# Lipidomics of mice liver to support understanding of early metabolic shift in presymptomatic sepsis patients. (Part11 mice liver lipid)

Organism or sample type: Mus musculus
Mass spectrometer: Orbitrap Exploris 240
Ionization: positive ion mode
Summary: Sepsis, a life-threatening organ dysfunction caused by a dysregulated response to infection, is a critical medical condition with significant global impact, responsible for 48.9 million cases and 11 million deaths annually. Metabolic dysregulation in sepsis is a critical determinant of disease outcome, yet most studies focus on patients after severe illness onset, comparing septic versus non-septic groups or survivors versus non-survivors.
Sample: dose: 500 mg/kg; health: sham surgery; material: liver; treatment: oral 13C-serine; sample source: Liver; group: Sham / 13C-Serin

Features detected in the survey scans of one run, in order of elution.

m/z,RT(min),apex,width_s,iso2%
658.202,3.23,1.5e5,3,-
391.285,3.24,1.8e5,5,-
413.266,3.24,1.7e5,4,-
452.395,3.24,1.6e5,44,-
436.342,3.24,1.4e5,3,-
464.374,3.24,1.4e5,4,-
519.139,3.25,1.1e6,3,27
582.207,3.25,9.0e5,4,-
583.208,3.25,5.6e5,3,28
559.132,3.25,5.6e5,4,32
575.105,3.25,4.9e5,4,45
447.099,3.25,4.0e5,3,25
596.223,3.25,3.6e5,3,32
415.039,3.25,1.3e5,5,-
503.108,3.26,3.6e5,4,25
524.130,3.26,3.0e5,3,-
507.103,3.26,1.6e5,4,-
779.212,3.26,1.5e5,3,-
656.226,3.27,3.5e5,3,36
611.167,3.27,2.3e5,4,40
568.192,3.27,2.0e5,4,34
778.211,3.27,1.6e5,4,-
755.560,3.27,1.3e5,3,-
521.117,3.29,2.5e5,3,26
214.918,3.29,2.4e5,31,-
416.374,3.32,9.1e5,4,-
444.405,3.32,7.5e5,4,-
259.190,3.32,4.5e5,4,-
430.389,3.32,4.1e5,4,-
409.272,3.32,3.8e5,3,-
588.448,3.35,1.5e5,3,-
452.446,3.39,1.5e5,4,-
282.905,3.41,2.8e5,31,-
340.285,3.41,1.4e5,4,-
297.082,3.42,3.7e5,4,16
355.070,3.42,2.3e5,4,21
656.227,3.43,3.9e5,4,21
593.158,3.43,3.1e5,3,28
431.068,3.43,2.9e5,3,22
633.148,3.43,1.8e5,3,-
670.242,3.43,1.7e5,4,-
299.062,3.43,1.7e5,5,-
649.124,3.43,1.4e5,3,-
538.145,3.44,6.4e5,4,37
521.118,3.44,2.2e5,4,-
878.610,3.44,1.4e5,4,-
658.203,3.45,3.9e5,3,45
630.171,3.45,3.0e5,3,48
490.426,3.45,2.0e5,6,-
616.413,3.48,1.4e5,3,-
512.468,3.51,1.4e5,4,-
546.407,3.54,6.1e5,4,-
368.425,3.54,4.4e5,6,-
473.318,3.54,4.2e5,4,-
518.375,3.54,2.1e5,4,-
223.064,3.55,2.3e5,4,-
438.379,3.55,2.0e5,43,-
566.176,3.57,1.1e6,3,31
299.062,3.57,3.6e5,5,11
580.192,3.57,2.0e5,4,-
297.082,3.57,1.7e5,6,-
584.451,3.57,1.5e5,3,-
350.893,3.59,2.5e5,31,-
645.434,3.60,2.2e5,8,-
478.178,3.61,2.9e5,4,27
355.070,3.61,2.2e5,4,17
362.298,3.62,1.1e6,4,-
562.402,3.64,2.1e5,3,-
838.560,3.67,3.4e5,4,19
476.329,3.68,1.2e6,4,-
459.302,3.68,1.1e6,4,-
518.376,3.68,5.3e5,3,-
481.284,3.68,3.1e5,3,-
407.316,3.68,2.4e5,3,-
497.258,3.68,1.6e5,3,-
560.423,3.68,1.5e5,3,-
790.559,3.72,8.4e5,8,-
867.515,3.72,6.7e5,4,-
746.221,3.72,6.0e5,5,-
526.432,3.72,4.5e5,6,-
299.062,3.73,1.1e6,4,-
227.449,3.73,8.3e5,5,-
359.029,3.73,7.2e5,3,-
304.300,3.73,4.6e5,6,-
225.043,3.74,1.1e6,4,-
429.089,3.74,9.8e5,5,-
519.139,3.74,9.4e5,5,-
463.131,3.74,6.3e5,5,-
649.123,3.76,8.1e5,2,-
671.243,3.78,2.7e5,3,-
521.118,3.79,4.6e5,3,-
645.434,3.79,3.0e5,6,-
556.443,3.79,1.7e5,8,-
720.539,3.79,1.6e5,13,-
222.112,3.80,1.7e5,55,-
740.222,3.80,1.6e5,5,-
759.903,3.80,1.5e5,9,-
228.105,3.80,1.4e5,55,-
668.510,3.81,4.3e5,5,-
696.541,3.81,3.0e5,5,-
544.391,3.81,1.9e5,5,-
354.409,3.82,4.2e5,4,-
572.421,3.82,4.0e5,5,-
640.478,3.82,3.2e5,6,-
232.928,3.82,1.5e5,55,-
220.935,3.82,1.4e5,55,-
499.334,3.83,2.5e5,5,-
814.558,3.85,2.5e5,5,-
340.394,3.91,9.1e5,5,-
360.324,3.91,3.2e5,4,-
675.676,3.91,3.0e5,3,-
860.544,3.92,3.4e5,5,24
624.520,3.92,2.2e5,5,-
376.297,3.92,1.4e5,5,-
688.162,3.94,8.8e5,5,53
638.463,3.94,1.7e5,7,-
258.098,4.00,1.3e5,55,-
586.439,4.02,2.7e5,4,13
732.222,4.02,2.7e5,4,58
371.240,4.02,2.1e5,9,-
513.349,4.02,2.0e5,4,-
822.147,4.02,1.8e5,5,65
760.257,4.02,1.4e5,3,53
669.155,4.03,1.4e5,3,52
841.499,4.04,2.0e5,5,-
836.544,4.05,1.1e6,5,24
819.517,4.05,2.0e5,5,-
398.399,4.05,1.6e5,4,-
538.181,4.06,1.6e5,5,38
814.558,4.07,1.3e5,7,-
852.230,4.08,1.4e5,5,74
606.476,4.10,2.1e5,5,-
667.177,4.11,1.4e6,4,50
312.326,4.11,4.0e5,4,-
595.137,4.11,3.8e5,4,37
707.170,4.11,1.3e5,4,-
505.086,4.11,1.3e5,5,36
730.245,4.12,5.2e5,5,47
778.916,4.12,2.1e5,27,-
723.143,4.12,1.6e5,4,56
568.458,4.12,1.5e5,4,-
614.483,4.13,1.3e5,55,-
624.519,4.13,1.3e5,4,-
624.255,4.14,9.7e5,4,-
625.255,4.14,6.4e5,5,-
626.253,4.14,4.4e5,4,-
638.271,4.14,1.9e5,4,50
299.062,4.14,1.6e5,5,-
503.107,4.14,1.6e5,5,-
617.153,4.15,1.7e5,4,-
242.121,4.15,1.7e5,55,-
503.887,4.16,1.3e6,4,-
1006.768,4.16,3.4e5,4,20
336.260,4.16,1.6e5,4,-
822.147,4.17,1.7e5,4,63
642.211,4.18,2.5e5,5,41
730.245,4.25,1.9e5,5,-
812.544,4.26,1.3e5,5,-
886.559,4.32,2.0e5,5,13
726.530,4.34,6.3e5,4,17
670.468,4.34,5.7e5,4,-
698.498,4.34,2.6e5,4,-
822.564,4.34,2.0e5,9,-
576.465,4.34,1.3e5,5,-
822.147,4.35,2.0e5,6,60
767.177,4.36,1.8e5,7,-
818.240,4.37,1.3e5,7,-
790.212,4.38,1.4e6,6,58
503.887,4.38,4.8e5,5,-
783.110,4.38,3.4e5,6,64
804.227,4.38,3.1e5,6,57
727.143,4.38,1.3e5,7,56
730.245,4.40,1.9e5,7,-
667.177,4.40,1.8e5,7,56
1006.770,4.40,1.3e5,5,-
496.472,4.41,1.5e5,5,-
788.542,4.42,1.5e5,5,-
445.120,4.44,3.7e5,6,22
371.101,4.45,9.8e5,5,17
580.228,4.45,3.2e5,5,34
422.399,4.47,5.0e5,5,-
842.579,4.48,1.9e5,6,-
843.600,4.49,9.0e5,4,14
857.615,4.49,5.2e5,4,19
806.507,4.49,2.3e5,5,-
620.492,4.49,2.1e5,5,-
828.565,4.49,1.7e5,5,-
817.945,4.49,1.3e5,35,-
557.457,4.51,1.9e5,5,-
376.313,4.53,9.3e5,5,-
823.605,4.53,2.0e5,5,-
817.611,4.53,1.4e5,31,-
751.619,4.54,9.3e5,5,15
641.196,4.54,3.7e5,4,26
595.137,4.55,7.3e5,4,41
640.195,4.55,5.2e5,4,-
778.539,4.57,1.9e5,6,-
554.442,4.58,1.4e6,5,-
658.439,4.58,2.5e5,4,-
300.145,4.70,3.9e5,58,-
